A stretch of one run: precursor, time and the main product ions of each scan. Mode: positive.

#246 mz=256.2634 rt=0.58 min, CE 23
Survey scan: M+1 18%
peaks = [(207.1691, 7), (256.2633, 999)]

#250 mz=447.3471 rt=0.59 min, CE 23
peaks = [(73.0745, 846), (98.9264, 961), (127.9333, 983), (167.0175, 999), (408.0774, 836)]

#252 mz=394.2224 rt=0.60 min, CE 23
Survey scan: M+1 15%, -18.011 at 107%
peaks = [(54.0309, 925), (103.0494, 855), (126.9275, 999), (139.1704, 901), (184.9305, 896), (230.0891, 895)]

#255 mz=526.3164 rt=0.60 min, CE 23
peaks = [(60.7180, 588), (61.5134, 593), (88.6811, 724), (117.9079, 656), (120.2910, 522), (124.6983, 676), (174.7278, 593), (178.4867, 549), (202.0894, 999), (455.4803, 642)]

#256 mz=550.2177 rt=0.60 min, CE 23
peaks = [(71.0904, 957), (107.9267, 788), (130.1336, 892), (205.9313, 804), (214.2245, 787), (250.0262, 820), (277.0418, 908), (502.8228, 999)]

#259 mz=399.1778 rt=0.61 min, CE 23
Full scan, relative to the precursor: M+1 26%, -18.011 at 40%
peaks = [(87.0002, 20), (117.1134, 18), (169.0353, 19), (202.0657, 44), (203.8310, 21), (255.0634, 20), (340.6660, 23), (399.1775, 999)]

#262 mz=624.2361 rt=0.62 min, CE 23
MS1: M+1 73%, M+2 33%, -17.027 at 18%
peaks = [(66.4574, 982), (70.8050, 914), (83.5652, 999), (106.9049, 902), (117.4223, 771), (146.3542, 908), (201.7350, 942), (282.8852, 891)]

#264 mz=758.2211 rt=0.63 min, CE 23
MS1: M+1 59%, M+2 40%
peaks = [(221.0846, 194), (225.0434, 128), (239.0951, 137), (281.0508, 366), (299.0616, 999), (355.0703, 356), (359.0283, 427), (415.0367, 451), (429.0888, 584), (503.1079, 545)]

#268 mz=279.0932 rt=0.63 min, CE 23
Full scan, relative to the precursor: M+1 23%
peaks = [(113.9340, 40), (117.0359, 39), (202.0893, 65), (253.1358, 50), (279.0932, 999)]

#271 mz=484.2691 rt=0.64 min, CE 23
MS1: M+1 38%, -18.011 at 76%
peaks = [(77.0931, 282), (125.0604, 322), (169.8767, 279), (228.9635, 295), (353.1010, 286), (356.1616, 345), (432.7977, 307), (484.2748, 999)]

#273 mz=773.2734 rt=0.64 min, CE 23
peaks = [(151.1491, 567), (202.0893, 999), (228.9675, 658), (350.9865, 588), (454.6690, 588), (499.4965, 672), (555.0874, 538), (684.6823, 554), (684.7564, 649)]

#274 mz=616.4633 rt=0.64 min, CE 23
peaks = [(101.9895, 556), (186.7760, 698), (202.0892, 999), (431.5157, 612), (447.5487, 612), (457.9767, 824), (475.7772, 621), (534.5543, 599), (563.8832, 721)]

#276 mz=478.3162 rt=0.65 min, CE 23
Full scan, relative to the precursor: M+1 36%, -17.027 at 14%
peaks = [(70.9067, 842), (228.9580, 813), (228.9704, 999), (241.1413, 820), (385.7726, 806), (394.1889, 713), (411.8949, 719), (471.7519, 812)]

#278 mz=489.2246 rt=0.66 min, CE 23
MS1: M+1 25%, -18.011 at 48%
peaks = [(69.0585, 57), (73.8986, 51), (118.9708, 54), (123.1028, 51), (149.0763, 62), (150.9954, 50), (489.2249, 999)]

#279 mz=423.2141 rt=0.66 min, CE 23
peaks = [(93.9173, 52), (147.9305, 53), (163.1233, 62), (203.2261, 57), (423.2144, 999)]

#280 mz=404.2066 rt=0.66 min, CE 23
peaks = [(53.0291, 999), (67.0688, 880), (122.0057, 900), (163.1986, 832), (174.9207, 983)]

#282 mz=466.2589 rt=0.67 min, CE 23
peaks = [(62.0686, 804), (103.9031, 743), (232.9733, 794), (336.1697, 999)]

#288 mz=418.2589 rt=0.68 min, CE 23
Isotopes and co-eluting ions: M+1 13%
peaks = [(56.9066, 830), (64.8957, 914), (84.3548, 845), (87.4845, 840), (163.3202, 818), (277.5833, 999)]

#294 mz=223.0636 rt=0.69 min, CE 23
peaks = [(65.8932, 230), (132.9536, 217), (190.8873, 229), (223.0638, 999)]

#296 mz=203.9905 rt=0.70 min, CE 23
peaks = [(88.0117, 135), (88.9783, 164), (130.1354, 122), (203.9905, 999)]

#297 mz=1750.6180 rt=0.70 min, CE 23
peaks = [(186.6848, 449), (188.5750, 463), (202.0892, 999), (218.6981, 443), (246.6711, 569), (262.9825, 550), (584.7302, 516), (887.4347, 500), (917.1457, 541), (1052.3149, 514)]

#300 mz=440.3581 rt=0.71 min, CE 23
peaks = [(58.8582, 773), (70.5421, 721), (113.6176, 999), (150.0919, 960), (162.7382, 919), (174.8796, 898)]

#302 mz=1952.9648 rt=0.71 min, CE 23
peaks = [(177.0701, 822), (179.8234, 808), (202.0869, 890), (331.5390, 815), (384.1578, 969), (411.5669, 932), (601.2061, 999), (633.3086, 911)]

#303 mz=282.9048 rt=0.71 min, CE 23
peaks = [(184.1594, 529), (228.9595, 999), (228.9743, 909)]

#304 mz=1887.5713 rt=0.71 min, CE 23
peaks = [(167.0995, 741), (273.9187, 771), (363.5528, 709), (411.6595, 676), (420.7676, 716), (678.8016, 999), (731.1268, 903), (817.5753, 715), (955.0058, 763), (1153.8573, 882)]

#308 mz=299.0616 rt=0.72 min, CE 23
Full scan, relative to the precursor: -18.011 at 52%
peaks = [(85.0999, 220), (121.1365, 240), (153.9468, 276), (225.1274, 328), (228.9689, 999), (232.1286, 300), (249.9875, 215), (287.1291, 221)]

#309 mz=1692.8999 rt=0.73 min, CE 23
peaks = [(174.4847, 641), (202.0892, 999), (226.0470, 593), (258.6891, 575), (323.9625, 579), (326.2393, 591), (496.6444, 572), (508.6061, 624), (942.7286, 623), (1171.1884, 649)]

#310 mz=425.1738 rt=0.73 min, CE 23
peaks = [(52.9456, 244), (62.9982, 255), (90.0673, 228), (123.9136, 213), (130.9058, 217), (395.8393, 229), (425.1754, 999)]

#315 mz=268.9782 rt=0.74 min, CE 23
peaks = [(50.9845, 876), (52.8497, 907), (66.1598, 845), (77.6952, 949), (102.1223, 869), (171.5987, 839), (178.7918, 999)]

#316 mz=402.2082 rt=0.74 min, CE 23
peaks = [(60.9841, 815), (69.8559, 848), (98.2785, 752), (115.2016, 697), (125.3809, 791), (174.2375, 669), (225.0217, 774), (381.2182, 999)]

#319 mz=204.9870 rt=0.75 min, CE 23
peaks = [(86.8714, 126), (88.9784, 204), (120.9406, 114), (181.2131, 132), (202.0893, 259), (204.9870, 999)]

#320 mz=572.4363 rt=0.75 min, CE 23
peaks = [(62.0410, 700), (89.0600, 794), (189.9826, 999), (218.9624, 871), (284.9962, 736), (311.3555, 904), (402.2659, 720), (490.9778, 955), (544.8783, 965)]

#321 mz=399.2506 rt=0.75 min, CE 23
peaks = [(166.8106, 582), (202.0894, 999), (228.9686, 628), (353.9063, 580), (358.1614, 564)]

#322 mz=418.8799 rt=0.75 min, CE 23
peaks = [(61.0542, 177), (67.9698, 150), (103.8758, 140), (155.8410, 138), (202.0777, 999)]

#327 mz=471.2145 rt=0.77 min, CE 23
peaks = [(62.0728, 142), (77.0533, 133), (194.0018, 138), (202.0779, 633), (228.9650, 149), (378.7971, 134), (430.7468, 135), (471.2150, 999)]

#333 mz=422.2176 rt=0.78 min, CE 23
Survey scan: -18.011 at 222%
peaks = [(154.1481, 200), (202.0782, 917), (225.0306, 220), (228.9657, 999)]

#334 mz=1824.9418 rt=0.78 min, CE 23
peaks = [(202.0776, 999), (278.5839, 176), (509.3920, 176), (931.7032, 201), (934.2570, 189), (1402.9790, 183), (1590.4381, 189)]

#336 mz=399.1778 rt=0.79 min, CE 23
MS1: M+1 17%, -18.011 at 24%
peaks = [(52.9021, 19), (292.3490, 24), (359.8278, 22), (399.1775, 999)]

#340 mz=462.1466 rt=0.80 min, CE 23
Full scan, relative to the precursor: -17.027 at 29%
peaks = [(65.8991, 159), (151.1918, 183), (202.0781, 999), (203.0817, 190), (221.2008, 158), (260.0710, 170), (330.2310, 143), (359.3436, 145)]

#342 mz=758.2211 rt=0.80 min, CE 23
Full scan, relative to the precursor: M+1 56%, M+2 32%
peaks = [(221.0844, 160), (239.0956, 154), (281.0510, 358), (299.0617, 999), (341.0183, 115), (355.0699, 482), (359.0284, 499), (415.0364, 410), (429.0889, 613), (503.1076, 573)]

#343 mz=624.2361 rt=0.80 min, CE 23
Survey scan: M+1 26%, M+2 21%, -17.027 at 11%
peaks = [(116.9153, 748), (126.1247, 784), (202.0329, 712), (224.9754, 737), (228.9582, 927), (228.9704, 999), (330.2991, 785), (453.2939, 740), (474.9448, 831)]

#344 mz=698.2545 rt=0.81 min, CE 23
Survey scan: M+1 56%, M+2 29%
peaks = [(124.9269, 601), (155.1345, 555), (335.9647, 635), (369.1226, 999), (475.7027, 577), (600.8544, 637)]

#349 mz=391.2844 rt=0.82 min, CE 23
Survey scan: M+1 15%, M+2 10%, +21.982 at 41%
peaks = [(51.4194, 808), (63.4566, 866), (74.0471, 845), (74.4631, 918), (88.9782, 964), (112.3233, 914), (120.4568, 999), (129.2174, 798), (146.7265, 849), (333.0340, 795)]

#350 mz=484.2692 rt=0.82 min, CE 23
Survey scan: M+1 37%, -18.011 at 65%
peaks = [(117.1445, 281), (128.9048, 275), (202.9180, 272), (228.9613, 345), (344.6670, 265), (399.2116, 245), (484.2739, 999)]

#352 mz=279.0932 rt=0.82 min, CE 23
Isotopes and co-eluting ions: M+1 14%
peaks = [(58.4291, 48), (67.8486, 43), (72.9425, 42), (87.8604, 44), (96.6246, 40), (100.4463, 46), (113.7299, 43), (137.7493, 42), (173.4002, 42), (279.0931, 999)]

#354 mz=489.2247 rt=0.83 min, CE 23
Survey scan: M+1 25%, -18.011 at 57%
peaks = [(62.0542, 51), (101.1004, 43), (202.0894, 97), (228.9644, 60), (246.8177, 52), (489.2252, 999)]

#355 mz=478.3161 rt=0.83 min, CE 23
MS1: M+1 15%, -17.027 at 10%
peaks = [(202.0892, 598), (228.9577, 643), (228.9734, 999), (274.8644, 382), (324.6567, 410), (426.3788, 429)]

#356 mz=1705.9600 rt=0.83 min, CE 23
peaks = [(308.1249, 779), (318.5774, 772), (413.8642, 779), (777.3004, 811), (954.9492, 859), (1267.0312, 999)]

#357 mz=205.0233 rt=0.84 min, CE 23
peaks = [(88.0896, 92), (88.9782, 115), (205.0232, 999)]

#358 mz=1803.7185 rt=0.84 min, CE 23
peaks = [(388.6482, 833), (646.3793, 999), (992.5087, 786), (1272.7319, 837)]

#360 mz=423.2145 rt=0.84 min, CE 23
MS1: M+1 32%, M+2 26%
peaks = [(53.2911, 49), (59.1149, 50), (78.2171, 48), (84.2261, 52), (97.8310, 53), (105.6826, 50), (124.2874, 55), (186.6478, 56), (332.0623, 51), (423.2141, 999)]

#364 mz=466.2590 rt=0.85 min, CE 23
peaks = [(61.1441, 898), (74.0427, 851), (77.1192, 929), (79.3518, 921), (88.9782, 978), (130.5065, 918), (168.3598, 957), (175.6000, 949), (298.8347, 999), (308.5091, 934)]

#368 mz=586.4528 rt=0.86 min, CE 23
peaks = [(80.8889, 880), (90.9878, 673), (266.0779, 751), (414.4441, 999), (562.5481, 847)]

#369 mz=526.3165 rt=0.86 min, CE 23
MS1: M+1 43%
peaks = [(63.9228, 573), (88.9783, 752), (96.0439, 589), (228.9640, 999), (367.6861, 628), (419.3710, 739), (447.4843, 653), (486.9313, 683), (488.6977, 649), (497.2773, 617)]

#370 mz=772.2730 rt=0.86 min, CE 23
peaks = [(166.0352, 999), (369.9618, 771), (544.6674, 850), (567.5391, 784)]

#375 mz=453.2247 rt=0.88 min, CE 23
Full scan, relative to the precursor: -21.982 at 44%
peaks = [(153.8518, 284), (228.9698, 270), (415.2464, 260), (453.2248, 999)]

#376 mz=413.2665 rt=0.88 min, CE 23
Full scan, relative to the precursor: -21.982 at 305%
peaks = [(65.0342, 106), (173.9627, 115), (358.0309, 111), (413.2665, 999)]

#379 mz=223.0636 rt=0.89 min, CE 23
peaks = [(202.0892, 287), (223.0637, 999)]

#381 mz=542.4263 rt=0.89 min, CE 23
peaks = [(88.9780, 654), (149.0140, 653), (202.0892, 999), (228.9698, 688), (232.2582, 569), (468.9972, 629)]

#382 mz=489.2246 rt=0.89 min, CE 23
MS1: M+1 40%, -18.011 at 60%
peaks = [(153.8308, 927), (206.0251, 870), (351.2526, 982), (470.3443, 999)]

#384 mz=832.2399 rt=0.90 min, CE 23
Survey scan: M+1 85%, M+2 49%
peaks = [(221.0838, 194), (239.0949, 115), (281.0511, 151), (282.0395, 95), (299.0617, 383), (355.0696, 999), (415.0373, 198), (429.0883, 165), (503.1071, 165)]

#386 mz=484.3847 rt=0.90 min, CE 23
peaks = [(51.9809, 999), (70.0077, 951), (73.0746, 896), (75.9418, 841), (122.9784, 875), (309.9462, 907)]

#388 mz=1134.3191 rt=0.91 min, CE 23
peaks = [(142.0550, 712), (202.0891, 999), (267.2044, 658), (466.9077, 638), (864.1277, 755)]

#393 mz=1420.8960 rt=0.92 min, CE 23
peaks = [(228.9653, 999), (235.8920, 559), (262.1996, 603), (335.3776, 508), (744.5085, 582)]

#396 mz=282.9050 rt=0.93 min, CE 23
peaks = [(70.9014, 484), (100.9680, 551), (120.0671, 527), (176.2108, 507), (202.0892, 999)]

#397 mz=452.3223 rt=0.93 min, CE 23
peaks = [(77.0620, 463), (92.0352, 452), (140.9132, 521), (202.0657, 999), (228.9633, 501), (246.0660, 625)]

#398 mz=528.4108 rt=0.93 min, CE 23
peaks = [(93.8796, 185), (106.8743, 164), (212.9874, 177), (228.9688, 999), (308.3133, 235), (510.5810, 194)]

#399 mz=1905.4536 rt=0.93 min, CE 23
peaks = [(206.5357, 874), (209.3039, 914), (290.8085, 876), (446.1326, 930), (526.5953, 966), (572.1567, 999), (999.2282, 980), (1254.7655, 987), (1276.5347, 926)]

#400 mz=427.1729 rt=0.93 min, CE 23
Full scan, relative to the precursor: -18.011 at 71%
peaks = [(58.0283, 241), (112.0489, 307), (139.1033, 228), (211.8137, 258), (275.1440, 247), (294.1747, 242), (364.2066, 234), (427.1727, 999)]

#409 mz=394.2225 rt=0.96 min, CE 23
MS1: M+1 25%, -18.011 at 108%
peaks = [(61.0895, 411), (76.0573, 487), (81.9138, 438), (88.9784, 601), (151.9379, 415), (165.8685, 445), (202.0659, 999), (228.9629, 480), (240.1043, 439), (335.1571, 407)]

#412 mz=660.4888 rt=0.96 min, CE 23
peaks = [(127.8310, 979), (174.1712, 905), (214.7656, 866), (289.9177, 923), (346.8592, 918), (348.9431, 910), (403.7283, 973), (462.5596, 999), (560.3127, 952), (586.8237, 939)]

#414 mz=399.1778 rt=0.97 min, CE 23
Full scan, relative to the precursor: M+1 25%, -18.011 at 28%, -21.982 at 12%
peaks = [(54.6221, 19), (63.2758, 20), (71.5151, 19), (86.7861, 25), (110.9948, 21), (164.7693, 21), (179.7440, 20), (399.1773, 999)]

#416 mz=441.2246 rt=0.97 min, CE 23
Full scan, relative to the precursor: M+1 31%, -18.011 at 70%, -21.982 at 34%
peaks = [(73.0585, 33), (106.1456, 30), (169.7942, 28), (198.2140, 26), (228.9629, 40), (285.9755, 29), (347.7490, 30), (387.3549, 31), (441.2244, 999)]

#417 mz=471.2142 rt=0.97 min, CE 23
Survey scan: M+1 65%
peaks = [(228.9679, 251), (267.0049, 119), (293.0684, 130), (467.7944, 128), (471.2147, 999)]

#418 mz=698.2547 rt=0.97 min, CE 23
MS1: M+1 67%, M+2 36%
peaks = [(88.9784, 723), (103.8632, 579), (173.8089, 501), (173.8799, 635), (202.0893, 999), (229.2179, 473), (237.2465, 519)]

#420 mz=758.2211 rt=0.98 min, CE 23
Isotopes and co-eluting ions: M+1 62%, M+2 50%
peaks = [(221.0844, 144), (225.0436, 181), (281.0508, 310), (299.0616, 999), (341.0177, 118), (355.0694, 399), (359.0287, 418), (415.0359, 330), (429.0888, 601), (503.1068, 586)]

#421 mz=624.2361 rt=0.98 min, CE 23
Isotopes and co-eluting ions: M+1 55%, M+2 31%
peaks = [(72.0413, 578), (202.0893, 999), (218.9332, 567), (408.0146, 536), (447.5275, 532), (557.2584, 586)]

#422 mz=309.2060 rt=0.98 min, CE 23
peaks = [(94.0744, 616), (171.8281, 624), (202.0893, 999), (223.2171, 630), (287.9565, 710)]

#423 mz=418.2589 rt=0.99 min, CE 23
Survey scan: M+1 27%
peaks = [(65.8999, 917), (75.9856, 913), (112.9853, 834), (144.1793, 999), (331.9449, 897)]

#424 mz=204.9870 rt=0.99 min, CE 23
peaks = [(120.9572, 148), (202.0893, 305), (204.9870, 999)]

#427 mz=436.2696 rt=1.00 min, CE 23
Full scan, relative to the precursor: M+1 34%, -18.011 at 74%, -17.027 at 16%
peaks = [(82.0025, 895), (97.0083, 878), (310.3366, 999), (377.2001, 983)]

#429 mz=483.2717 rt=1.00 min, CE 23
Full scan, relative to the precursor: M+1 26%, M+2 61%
peaks = [(54.0622, 525), (77.1023, 591), (117.9857, 675), (202.0893, 999), (228.9667, 622), (305.9964, 553)]

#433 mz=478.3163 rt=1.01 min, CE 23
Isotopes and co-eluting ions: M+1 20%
peaks = [(56.0403, 926), (84.0821, 917), (313.7517, 965), (330.7670, 999), (356.8824, 841), (450.0721, 838)]

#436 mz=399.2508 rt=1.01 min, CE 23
peaks = [(143.8249, 134), (202.0777, 999), (351.0469, 150)]

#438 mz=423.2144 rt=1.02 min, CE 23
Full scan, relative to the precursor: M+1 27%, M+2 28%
peaks = [(55.9218, 50), (98.0728, 65), (202.0777, 327), (203.0823, 64), (346.2468, 54), (351.7152, 64), (421.1193, 64), (423.2141, 999)]

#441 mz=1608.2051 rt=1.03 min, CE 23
peaks = [(186.4568, 190), (202.0779, 999), (203.0820, 195), (228.9592, 509), (228.9744, 315), (305.4160, 189), (344.0019, 192), (1165.1447, 225), (1553.3688, 196), (1600.6212, 195)]

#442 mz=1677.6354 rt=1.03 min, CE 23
peaks = [(158.7854, 185), (170.4326, 202), (190.0863, 191), (202.0782, 999), (330.8243, 206), (351.3696, 186), (383.8372, 210), (568.7469, 224), (774.2159, 213), (1288.6094, 213)]

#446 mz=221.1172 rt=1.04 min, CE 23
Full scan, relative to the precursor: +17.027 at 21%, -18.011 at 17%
peaks = [(59.0717, 38), (75.0422, 38), (90.9768, 118), (202.0776, 231), (221.1173, 999)]

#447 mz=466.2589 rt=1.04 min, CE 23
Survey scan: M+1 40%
peaks = [(148.0671, 162), (182.1107, 180), (202.0777, 999), (220.0417, 163), (259.7220, 165), (405.4492, 161)]

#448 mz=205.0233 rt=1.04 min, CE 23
peaks = [(88.9784, 219), (93.8592, 130), (97.8902, 105), (202.0776, 668), (205.0228, 999)]

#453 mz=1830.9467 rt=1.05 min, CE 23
peaks = [(202.0778, 999), (225.0720, 211), (228.9587, 234), (228.9715, 566), (263.6172, 202), (503.2357, 196), (732.3711, 223), (754.1387, 190), (1591.6418, 189), (1685.2655, 192)]

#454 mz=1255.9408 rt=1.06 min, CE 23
peaks = [(202.0783, 999), (203.0826, 248), (398.7157, 267), (471.3782, 310), (526.4625, 298), (784.1147, 241)]

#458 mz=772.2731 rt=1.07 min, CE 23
peaks = [(148.1771, 193), (162.9646, 207), (181.2310, 193), (228.9659, 999), (324.6849, 198)]

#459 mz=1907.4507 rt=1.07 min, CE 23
peaks = [(226.1751, 778), (228.9611, 909), (382.5790, 860), (388.0873, 777), (482.4579, 894), (1024.5396, 999), (1028.6710, 975), (1185.4771, 928), (1792.3558, 956), (1814.9238, 921)]

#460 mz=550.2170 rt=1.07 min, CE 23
peaks = [(103.9889, 934), (106.0224, 889), (136.8326, 863), (384.8840, 975), (385.6658, 865), (402.1743, 863), (465.6643, 999)]

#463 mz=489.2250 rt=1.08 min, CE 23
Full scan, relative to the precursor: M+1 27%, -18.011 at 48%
peaks = [(81.0181, 63), (103.0966, 53), (153.0645, 72), (204.1984, 63), (284.0884, 53), (489.2243, 999)]

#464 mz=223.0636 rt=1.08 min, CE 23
peaks = [(134.0534, 233), (151.0995, 231), (202.0658, 515), (213.0788, 228), (223.0636, 999)]

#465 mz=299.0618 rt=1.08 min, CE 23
peaks = [(113.1401, 807), (118.1522, 746), (148.8564, 952), (225.1270, 999), (257.0950, 778)]

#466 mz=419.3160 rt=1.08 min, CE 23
peaks = [(125.9244, 998), (144.1348, 975), (252.1340, 995), (268.3271, 999)]

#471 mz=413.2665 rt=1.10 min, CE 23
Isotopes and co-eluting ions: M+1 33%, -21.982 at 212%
peaks = [(56.0670, 169), (150.8787, 164), (202.0892, 334), (256.8133, 169), (366.0324, 168), (413.2663, 999)]

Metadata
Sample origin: Homo sapiens
Acquired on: Thermo Orbitrap Exploris 240
Sample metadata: strain: HFF-hTERT fibroblasts; time: 72 hours post infection; material: cultured fibroblast cells; treatment: mock infection; infection status: Uninfected; sample source: Primary human fibroblast cells (HFF)
Data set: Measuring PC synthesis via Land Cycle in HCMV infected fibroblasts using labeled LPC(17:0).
